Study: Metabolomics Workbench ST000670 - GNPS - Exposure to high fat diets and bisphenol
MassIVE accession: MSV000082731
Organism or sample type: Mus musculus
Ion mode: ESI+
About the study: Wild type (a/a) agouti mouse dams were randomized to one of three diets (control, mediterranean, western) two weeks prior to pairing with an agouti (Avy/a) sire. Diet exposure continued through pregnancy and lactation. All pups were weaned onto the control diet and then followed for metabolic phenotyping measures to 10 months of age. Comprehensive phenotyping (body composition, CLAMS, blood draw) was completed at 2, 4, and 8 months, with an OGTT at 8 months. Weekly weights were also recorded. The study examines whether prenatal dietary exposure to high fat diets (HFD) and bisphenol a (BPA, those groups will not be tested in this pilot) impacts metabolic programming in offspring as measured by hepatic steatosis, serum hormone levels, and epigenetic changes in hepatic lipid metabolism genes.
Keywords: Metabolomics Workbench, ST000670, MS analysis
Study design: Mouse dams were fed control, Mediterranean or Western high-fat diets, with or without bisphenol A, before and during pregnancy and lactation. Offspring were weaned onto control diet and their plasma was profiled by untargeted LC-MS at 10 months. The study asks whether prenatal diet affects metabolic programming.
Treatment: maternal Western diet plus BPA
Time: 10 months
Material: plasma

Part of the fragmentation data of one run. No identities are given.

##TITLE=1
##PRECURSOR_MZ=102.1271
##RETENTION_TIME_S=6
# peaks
- 60.0426;999
- 60.0787;250

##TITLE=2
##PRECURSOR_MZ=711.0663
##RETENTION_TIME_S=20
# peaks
- 338.0298;999
- 336.0328;518
- 444.0300;427
- 340.0266;357
- 446.0263;303
- 497.0290;236
- 499.0255;232
- 285.0290;172
- 391.0294;170
- 177.0319;131
- 283.0316;130
- 442.0325;108
- 393.0261;85
- 179.0288;85
- 389.0324;58
- 658.0257;55
- 287.0261;43
- 605.0255;42
- 495.0316;40
- 552.0261;33
- 551.0279;31
- 550.0295;21

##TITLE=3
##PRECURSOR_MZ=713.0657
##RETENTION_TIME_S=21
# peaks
- 338.0501;999
- 340.0471;832
- 446.0532;599
- 499.0567;396
- 444.0562;355
- 336.0526;303
- 501.0536;253
- 448.0503;253
- 285.0460;224
- 393.0497;216
- 713.0652;211
- 391.0525;182
- 342.0435;166
- 497.0593;159
- 287.0432;136
- 179.0397;130
- 177.0425;118
- 283.0490;93
- 660.0628;77
- 607.0600;62
- 552.0594;62
- 395.0467;60

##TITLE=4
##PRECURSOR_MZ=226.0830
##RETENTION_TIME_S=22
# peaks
- 204.1211;999
- 114.8917;723
- 112.8965;547
- 167.0280;540
- 172.8511;486
- 203.9707;459
- 204.0572;436
- 167.0441;312
- 203.9327;230
- 166.0828;228
- 104.9957;198
- 170.8553;189
- 144.0727;174
- 144.1006;116
- 163.1479;62
- 98.9189;48
- 96.9218;47

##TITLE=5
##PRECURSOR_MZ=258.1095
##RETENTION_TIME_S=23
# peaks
- 176.0646;999
- 176.0071;412
- 93.9432;370
- 258.1096;360
- 226.0898;230
- 134.9994;207
- 166.9597;177
- 138.1273;126
- 136.9409;113
- 167.0313;79
- 240.1977;71
- 226.0733;69
- 137.9408;60
- 135.1092;53
- 116.8890;50
- 226.0192;46
- 192.0453;42
- 180.1822;41
- 176.0308;40
- 160.0824;39
- 176.0426;34

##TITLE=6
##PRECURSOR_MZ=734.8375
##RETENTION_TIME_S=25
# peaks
- 734.8385;999
- 292.8737;877
- 316.9189;657
- 554.8564;638
- 596.8722;590
- 694.8513;550
- 318.9182;501
- 498.9000;450
- 218.9418;370
- 456.8813;361
- 234.9167;343
- 472.8533;339
- 496.8982;322
- 136.9391;299
- 334.8899;293
- 636.8613;277
- 236.9161;260
- 300.9460;255
- 538.8822;252
- 398.9207;193
- 416.8946;193
- 332.8945;187

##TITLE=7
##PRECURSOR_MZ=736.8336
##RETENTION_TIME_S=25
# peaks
- 736.8322;999
- 292.8741;850
- 734.8396;617
- 294.8731;507
- 554.8563;478
- 456.8817;454
- 556.8527;441
- 472.8584;386
- 316.9209;385
- 596.8754;322
- 458.8756;321
- 234.9150;311
- 276.9009;311
- 540.8787;291
- 376.9308;289
- 392.9078;289
- 538.8861;284
- 636.8632;271
- 218.9425;248
- 498.8957;240
- 638.8553;235
- 136.9391;228

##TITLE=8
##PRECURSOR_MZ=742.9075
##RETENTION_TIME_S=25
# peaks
- 742.9127;999
- 562.9293;780
- 300.9458;484
- 480.9253;469
- 316.9197;435
- 578.8997;367
- 464.9523;284
- 644.9313;277
- 136.9384;209
- 398.9234;207
- 218.9426;191
- 292.8750;150
- 736.8356;134
- 382.9495;120
- 546.9547;115
- 556.8583;110
- 284.9713;98
- 660.9062;95
- 554.8548;90
- 234.9149;80
- 496.9004;77
- 734.8370;76

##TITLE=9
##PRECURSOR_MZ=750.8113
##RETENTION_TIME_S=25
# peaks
- 292.8761;999
- 742.9122;979
- 750.8188;902
- 562.9292;718
- 300.9464;682
- 316.9186;661
- 480.9248;647
- 570.8327;534
- 578.8975;482
- 554.8577;482
- 472.8543;477
- 652.8340;463
- 218.9422;416
- 464.9495;340
- 398.9229;327
- 136.9398;284
- 234.9155;253
- 644.9370;252
- 488.8303;248
- 546.9529;239
- 496.8994;208
- 308.8500;194

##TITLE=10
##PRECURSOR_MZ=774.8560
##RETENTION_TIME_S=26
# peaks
- 316.9198;999
- 774.8541;990
- 594.8764;739
- 496.8998;645
- 578.9026;506
- 676.8815;338
- 480.9252;332
- 398.9231;310
- 234.9168;297
- 300.9453;284
- 218.9414;277
- 512.8736;258
- 332.8914;255
- 414.8973;241
- 750.8183;237
- 136.9387;189
- 292.8760;182
- 610.8534;140
- 472.8551;115
- 570.8312;113
- 456.8847;75
- 652.8387;74

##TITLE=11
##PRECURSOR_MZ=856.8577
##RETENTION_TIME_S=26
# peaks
- 578.9020;999
- 856.8569;932
- 316.9186;883
- 496.8979;759
- 594.8812;758
- 774.8529;650
- 480.9246;558
- 676.8789;557
- 300.9460;381
- 758.8837;316
- 398.9194;288
- 218.9431;249
- 332.8925;223
- 414.8967;204
- 234.9154;201
- 512.8722;172
- 136.9394;161
- 660.8978;148
- 610.8521;127
- 562.9328;102
- 594.7884;92
- 796.7349;83

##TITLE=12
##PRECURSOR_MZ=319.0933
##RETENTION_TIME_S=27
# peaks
- 319.0931;999
- 138.9369;120
- 136.9391;120
- 218.9413;97
- 300.9425;64
- 220.9406;40
- 274.9072;40
- 236.9136;34
- 94.9295;32
- 301.1612;28
- 202.9666;16
- 160.9003;15
- 301.0755;15
- 176.8776;12
- 176.9345;12
- 301.1161;10
- 241.0093;8
- 301.1325;7
- 301.0999;6
- 165.0896;6
- 283.1649;6
- 248.1688;5
